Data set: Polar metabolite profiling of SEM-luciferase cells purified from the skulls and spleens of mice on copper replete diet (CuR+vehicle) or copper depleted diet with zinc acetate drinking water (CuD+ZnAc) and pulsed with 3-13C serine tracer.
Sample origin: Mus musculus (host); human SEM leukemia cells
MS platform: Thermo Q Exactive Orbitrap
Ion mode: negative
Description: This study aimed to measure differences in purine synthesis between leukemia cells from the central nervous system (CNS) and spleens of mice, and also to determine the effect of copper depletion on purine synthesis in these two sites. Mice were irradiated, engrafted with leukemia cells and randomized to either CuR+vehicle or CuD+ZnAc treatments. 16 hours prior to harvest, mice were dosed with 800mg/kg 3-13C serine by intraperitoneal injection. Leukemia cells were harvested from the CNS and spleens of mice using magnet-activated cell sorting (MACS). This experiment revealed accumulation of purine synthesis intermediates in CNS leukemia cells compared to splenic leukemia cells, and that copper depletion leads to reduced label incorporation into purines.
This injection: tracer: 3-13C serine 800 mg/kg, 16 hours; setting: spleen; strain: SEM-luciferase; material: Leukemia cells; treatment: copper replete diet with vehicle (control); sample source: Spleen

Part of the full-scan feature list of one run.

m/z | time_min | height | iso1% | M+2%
247.978 | 3.10 | 2.9e6 | - | -
178.988 | 3.10 | 2.5e6 | - | -
156.001 | 3.10 | 2.2e6 | - | -
139.023 | 3.14 | 3.0e6 | - | -
218.104 | 3.16 | 2.4e6 | - | -
151.994 | 3.16 | 1.5e6 | - | -
94.996 | 3.17 | 2.8e6 | - | -
229.016 | 3.17 | 2.8e6 | - | -
202.014 | 3.17 | 2.0e6 | - | -
109.983 | 3.19 | 3.3e6 | - | -
170.992 | 3.19 | 2.8e6 | - | -
189.979 | 3.21 | 2.6e6 | - | -
230.995 | 3.23 | 3.1e6 | - | -
91.717 | 3.23 | 3.0e6 | - | -
215.988 | 3.25 | 2.1e6 | - | -
170.010 | 3.27 | 3.3e6 | - | -
220.974 | 3.29 | 3.0e6 | - | -
198.015 | 3.29 | 2.3e6 | - | -
245.977 | 3.31 | 2.2e6 | - | -
395.178 | 3.33 | 3.3e6 | - | -
192.979 | 3.33 | 2.4e6 | - | -
217.982 | 3.35 | 2.4e6 | - | -
147.015 | 3.35 | 2.0e6 | - | -
111.986 | 3.40 | 3.0e6 | - | -
379.007 | 3.40 | 2.3e6 | - | -
151.994 | 3.40 | 2.0e6 | - | -
618.957 | 3.42 | 2.8e6 | - | -
174.015 | 3.44 | 2.4e6 | - | -
178.987 | 3.48 | 3.0e6 | - | -
128.036 | 3.50 | 2.2e6 | - | -
189.979 | 3.52 | 3.2e6 | - | -
201.997 | 3.58 | 3.2e6 | - | -
105.022 | 3.58 | 2.0e6 | - | -
261.990 | 3.61 | 2.9e6 | - | -
170.992 | 3.61 | 2.7e6 | - | -
147.015 | 3.61 | 2.4e6 | - | -
154.002 | 3.65 | 3.1e6 | - | -
198.986 | 3.67 | 2.3e6 | - | -
138.968 | 3.69 | 3.1e6 | - | -
219.982 | 3.71 | 2.6e6 | - | -
201.997 | 3.73 | 2.5e6 | - | -
175.025 | 3.75 | 2.2e6 | - | -
91.718 | 3.77 | 2.5e6 | - | -
258.012 | 3.77 | 2.5e6 | - | -
178.988 | 3.77 | 2.4e6 | - | -
139.981 | 3.81 | 2.0e6 | - | -
88.217 | 3.81 | 1.4e6 | - | -
394.916 | 3.83 | 2.9e6 | - | -
78.906 | 3.83 | 2.5e6 | - | -
177.002 | 3.86 | 3.2e6 | - | -
247.978 | 3.88 | 3.1e6 | - | -
258.029 | 3.94 | 2.6e6 | - | -
94.996 | 3.96 | 3.2e6 | - | -
618.957 | 3.96 | 2.6e6 | - | -
198.986 | 3.96 | 2.5e6 | - | -
259.963 | 3.98 | 3.4e6 | - | -
228.008 | 3.98 | 3.2e6 | - | -
170.991 | 3.98 | 2.9e6 | - | -
217.982 | 4.02 | 2.9e6 | - | -
91.717 | 4.06 | 3.1e6 | - | -
156.002 | 4.07 | 3.1e6 | - | -
128.036 | 4.09 | 2.7e6 | - | -
241.974 | 4.09 | 2.6e6 | - | -
92.998 | 4.09 | 2.6e6 | - | -
205.982 | 4.11 | 2.4e6 | - | -
201.997 | 4.15 | 2.6e6 | - | -
88.108 | 4.15 | 2.6e6 | - | -
91.717 | 4.17 | 3.0e6 | - | -
184.023 | 4.19 | 3.4e6 | - | -
139.023 | 4.23 | 3.3e6 | - | -
230.995 | 4.23 | 2.8e6 | - | -
199.991 | 4.23 | 2.6e6 | - | -
197.982 | 4.25 | 2.7e6 | - | -
258.012 | 4.27 | 3.0e6 | - | -
197.738 | 4.27 | 2.2e6 | - | -
94.996 | 4.28 | 2.8e6 | - | -
220.974 | 4.30 | 2.9e6 | - | -
176.984 | 4.32 | 3.0e6 | - | -
192.979 | 4.32 | 2.5e6 | - | -
189.979 | 4.34 | 2.7e6 | - | -
141.985 | 4.34 | 2.6e6 | - | -
154.994 | 4.36 | 2.9e6 | - | -
219.982 | 4.40 | 2.1e6 | - | -
194.011 | 4.42 | 3.0e6 | - | -
259.963 | 4.46 | 2.9e6 | - | -
241.974 | 4.46 | 2.4e6 | - | -
197.982 | 4.48 | 3.3e6 | - | -
283.987 | 4.48 | 3.1e6 | - | -
192.979 | 4.48 | 2.3e6 | - | -
214.995 | 4.50 | 2.1e6 | - | -
126.968 | 4.51 | 3.4e6 | - | -
167.005 | 4.51 | 2.3e6 | - | -
338.958 | 4.51 | 1.9e6 | - | -
123.009 | 4.53 | 3.4e6 | - | -
222.982 | 4.53 | 2.9e6 | - | -
422.997 | 4.53 | 2.8e6 | - | -
217.982 | 4.53 | 1.4e6 | - | -
94.981 | 4.55 | 2.9e6 | - | -
307.004 | 4.57 | 2.9e6 | - | -
151.994 | 4.57 | 1.1e6 | - | -
